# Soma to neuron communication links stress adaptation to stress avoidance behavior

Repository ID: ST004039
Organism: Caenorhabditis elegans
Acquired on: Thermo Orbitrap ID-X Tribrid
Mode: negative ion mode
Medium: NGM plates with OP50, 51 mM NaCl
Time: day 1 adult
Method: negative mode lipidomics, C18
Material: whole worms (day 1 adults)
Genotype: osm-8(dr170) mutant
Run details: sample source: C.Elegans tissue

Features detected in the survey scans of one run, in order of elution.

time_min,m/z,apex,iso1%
16.64,448.2267,4.8e4,-
16.66,1370.1550,2.3e5,73
16.66,270.2519,3.8e4,-
16.69,786.6460,2.3e5,35
16.69,814.6404,1.2e5,-
16.69,686.5933,9.5e4,-
16.69,346.1586,4.6e4,-
16.71,715.5516,2.6e5,-
16.74,626.5477,2.2e5,48
16.74,840.5730,2.0e5,-
16.74,820.5341,7.7e4,-
16.74,639.5204,6.9e4,-
16.76,727.5726,1.3e5,-
16.76,437.2390,5.4e4,-
16.76,367.1759,5.4e4,-
16.76,281.1758,4.9e4,-
16.76,435.1870,4.0e4,-
16.79,1490.1536,2.3e5,98
16.79,798.6440,2.2e5,42
16.79,861.6411,1.9e5,-
16.79,477.2704,1.6e5,-
16.79,834.6223,1.5e5,-
16.79,547.2760,1.1e5,-
16.79,413.2908,9.4e4,-
16.79,297.2071,8.9e4,-
16.79,595.5420,8.8e4,-
16.79,391.1607,8.5e4,-
16.79,391.2335,8.5e4,-
16.79,360.1743,7.6e4,-
16.79,416.0218,6.7e4,-
16.79,545.2602,6.1e4,-
16.79,421.2439,6.0e4,-
16.79,311.1136,5.8e4,-
16.79,289.0929,5.6e4,-
16.79,261.1707,5.6e4,-
16.79,397.2593,5.5e4,-
16.79,397.2957,5.3e4,-
16.79,551.2709,5.3e4,-
16.79,489.3067,5.2e4,-
16.79,385.3141,5.2e4,-
16.79,253.1809,4.8e4,-
16.79,589.2866,4.8e4,-
16.79,577.3232,4.7e4,-
16.79,294.1791,4.3e4,-
16.79,393.1764,4.3e4,-
16.79,389.1449,4.3e4,-
16.79,453.3584,3.9e4,-
16.79,381.1916,3.9e4,-
16.79,498.2190,3.9e4,-
16.81,419.2285,2.7e5,-
16.81,357.1917,2.5e5,-
16.81,668.5834,2.4e5,-
16.81,1484.1401,2.4e5,92
16.81,403.2335,1.7e5,-
16.81,535.2760,1.4e5,-
16.81,515.2862,1.3e5,-
16.81,515.2495,7.9e4,-
16.81,455.3377,7.4e4,-
16.81,441.2855,7.2e4,-
16.81,507.2810,7.0e4,-
16.81,441.3220,6.9e4,-
16.81,316.1482,6.8e4,-
16.81,315.1086,6.7e4,-
16.81,467.3741,6.7e4,-
16.81,507.3541,6.7e4,-
16.81,474.2861,6.5e4,-
16.81,355.2488,6.1e4,-
16.81,543.2811,5.9e4,-
16.81,1461.1463,5.6e4,-
16.81,551.3072,5.5e4,-
16.81,591.3386,5.4e4,-
16.81,447.1870,5.3e4,-
16.81,441.2492,5.2e4,-
16.81,573.2917,5.2e4,-
16.81,280.2363,5.2e4,-
16.81,483.3325,5.0e4,-
16.81,353.3059,4.9e4,-
16.81,289.0306,4.7e4,-
16.81,425.2907,4.6e4,-
16.81,485.3119,4.5e4,-
16.81,503.2132,4.3e4,-
16.84,793.5707,1.9e5,44
16.84,874.6533,1.9e5,64
16.84,519.2809,1.5e5,-
16.84,848.6375,1.4e5,-
16.84,517.3016,1.2e5,-
16.84,575.3072,9.1e4,-
16.84,387.2386,8.6e4,-
16.84,473.2025,8.5e4,-
16.84,471.2235,8.5e4,-
16.84,907.5353,8.3e4,-
16.84,535.3124,7.8e4,-
16.84,703.5515,7.5e4,-
16.84,559.3124,6.8e4,-
16.84,563.2709,6.4e4,-
16.84,295.1550,6.3e4,-
16.84,413.3270,5.9e4,-
16.84,367.2852,5.8e4,-
16.84,559.2760,5.8e4,-
16.84,376.1692,5.2e4,-
